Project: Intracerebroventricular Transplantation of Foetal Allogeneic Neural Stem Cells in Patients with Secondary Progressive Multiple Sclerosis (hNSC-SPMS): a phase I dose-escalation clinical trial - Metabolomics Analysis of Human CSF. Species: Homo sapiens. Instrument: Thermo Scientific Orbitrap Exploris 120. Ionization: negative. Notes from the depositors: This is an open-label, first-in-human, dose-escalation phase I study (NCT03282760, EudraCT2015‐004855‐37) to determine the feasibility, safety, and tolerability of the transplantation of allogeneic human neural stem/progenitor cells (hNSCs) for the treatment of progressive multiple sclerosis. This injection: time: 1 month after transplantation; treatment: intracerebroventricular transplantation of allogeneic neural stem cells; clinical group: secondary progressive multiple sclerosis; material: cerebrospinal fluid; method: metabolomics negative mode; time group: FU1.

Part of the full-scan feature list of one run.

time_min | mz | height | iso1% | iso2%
0.73 | 694.4479 | 1.2e5 | - | -
0.73 | 314.9687 | 1.4e6 | - | -
0.73 | 666.9424 | 9.0e5 | 33 | -
0.73 | 354.9611 | 8.3e5 | - | -
0.73 | 844.9639 | 6.8e5 | 23 | -
0.73 | 370.9923 | 4.9e5 | - | -
0.73 | 288.9894 | 4.1e5 | - | -
0.73 | 714.9530 | 3.4e5 | - | -
0.73 | 572.9585 | 3.2e5 | - | -
0.73 | 615.9899 | 3.0e5 | - | -
0.73 | 300.9530 | 2.7e5 | - | -
0.73 | 74.9619 | 2.0e5 | - | -
0.73 | 531.9569 | 2.0e5 | - | -
0.73 | 422.9486 | 2.0e5 | - | -
0.73 | 340.9454 | 1.5e5 | - | -
0.73 | 619.9577 | 1.2e5 | - | -
0.74 | 436.9642 | 9.6e5 | - | -
0.74 | 91.0221 | 8.4e5 | - | -
0.74 | 748.9453 | 6.1e5 | - | -
0.74 | 164.9781 | 4.5e5 | - | -
0.74 | 645.9367 | 3.3e5 | - | -
0.74 | 741.9561 | 2.8e5 | - | -
0.74 | 633.9560 | 2.8e5 | - | -
0.74 | 707.9431 | 2.6e5 | - | -
0.74 | 476.9574 | 1.9e5 | - | -
0.74 | 698.9470 | 1.9e5 | - | -
0.74 | 551.4472 | 1.7e5 | - | -
0.74 | 739.9199 | 1.7e5 | - | -
0.74 | 525.0168 | 1.7e5 | - | -
0.74 | 900.9303 | 1.6e5 | - | -
0.74 | 518.9674 | 1.2e6 | - | -
0.74 | 600.9708 | 9.4e5 | - | -
0.74 | 579.9665 | 6.5e5 | - | -
0.74 | 681.9633 | 5.1e5 | - | -
0.74 | 788.9379 | 4.3e5 | 42 | -
0.74 | 533.9860 | 3.5e5 | - | -
0.74 | 592.4489 | 2.7e5 | 111 | -
0.74 | 686.9378 | 2.4e5 | - | -
0.74 | 566.4706 | 2.4e5 | - | -
0.74 | 681.4598 | 2.0e5 | - | -
0.74 | 75.0088 | 8.7e5 | - | -
0.74 | 584.9392 | 8.6e5 | - | -
0.74 | 662.9084 | 4.5e5 | - | -
0.74 | 561.9818 | 3.1e5 | - | -
0.74 | 604.9354 | 2.9e5 | - | -
0.74 | 594.9612 | 2.3e5 | - | -
0.74 | 600.4642 | 2.3e5 | - | -
0.74 | 563.9336 | 2.2e5 | - | -
0.74 | 966.9594 | 2.2e5 | - | -
0.74 | 760.9253 | 2.2e5 | - | -
0.74 | 697.9934 | 2.1e5 | - | -
0.74 | 596.9199 | 2.1e5 | - | -
0.74 | 855.9108 | 1.9e5 | - | -
0.75 | 762.9608 | 1.1e6 | - | -
0.75 | 802.9534 | 8.7e5 | 28 | -
0.75 | 632.9488 | 7.2e5 | - | -
0.75 | 659.9521 | 6.7e5 | - | -
0.75 | 442.9927 | 6.2e5 | - | -
0.75 | 524.9674 | 4.8e5 | - | -
0.75 | 624.9318 | 4.7e5 | - | -
0.75 | 524.9957 | 3.9e5 | - | -
0.75 | 746.9281 | 3.8e5 | - | -
0.75 | 509.9437 | 3.5e5 | 41 | -
0.75 | 892.8864 | 3.3e5 | - | -
0.75 | 894.9020 | 2.8e5 | - | -
0.75 | 717.9071 | 2.6e5 | - | -
0.75 | 659.9240 | 2.6e5 | - | -
0.75 | 936.9122 | 2.6e5 | - | -
0.75 | 278.9864 | 2.4e5 | - | -
0.75 | 681.9367 | 2.3e5 | - | -
0.75 | 708.9410 | 2.3e5 | - | -
0.75 | 546.9802 | 2.2e5 | - | -
0.75 | 543.9376 | 2.0e5 | - | -
0.75 | 974.8894 | 2.0e5 | - | -
0.75 | 952.9432 | 1.8e5 | - | -
0.75 | 658.9549 | 1.5e5 | - | -
0.75 | 558.9321 | 1.3e5 | - | -
0.75 | 565.9689 | 8.0e5 | - | -
0.75 | 556.9443 | 7.7e5 | - | -
0.75 | 508.9645 | 5.6e5 | - | -
0.75 | 826.9145 | 4.5e5 | - | -
0.75 | 664.9254 | 4.4e5 | - | -
0.75 | 950.9281 | 4.3e5 | - | -
0.75 | 706.9350 | 4.0e5 | - | -
0.75 | 810.8832 | 3.9e5 | - | -
0.75 | 728.8806 | 3.7e5 | - | -
0.75 | 779.9142 | 3.3e5 | - | -
0.75 | 656.9105 | 3.2e5 | - | -
0.75 | 818.9270 | 2.8e5 | - | -
0.75 | 490.9724 | 2.5e5 | - | -
0.75 | 812.8987 | 2.5e5 | - | -
0.75 | 798.9028 | 2.2e5 | - | -
0.75 | 495.9461 | 1.9e5 | - | -
0.75 | 932.8786 | 1.8e5 | - | -
0.76 | 638.9472 | 1.1e6 | - | -
0.76 | 704.9190 | 1.0e6 | - | -
0.76 | 182.9887 | 6.3e5 | - | -
0.76 | 884.9564 | 5.9e5 | - | -
0.76 | 493.9939 | 5.9e5 | - | -
0.76 | 673.9501 | 5.2e5 | - | -
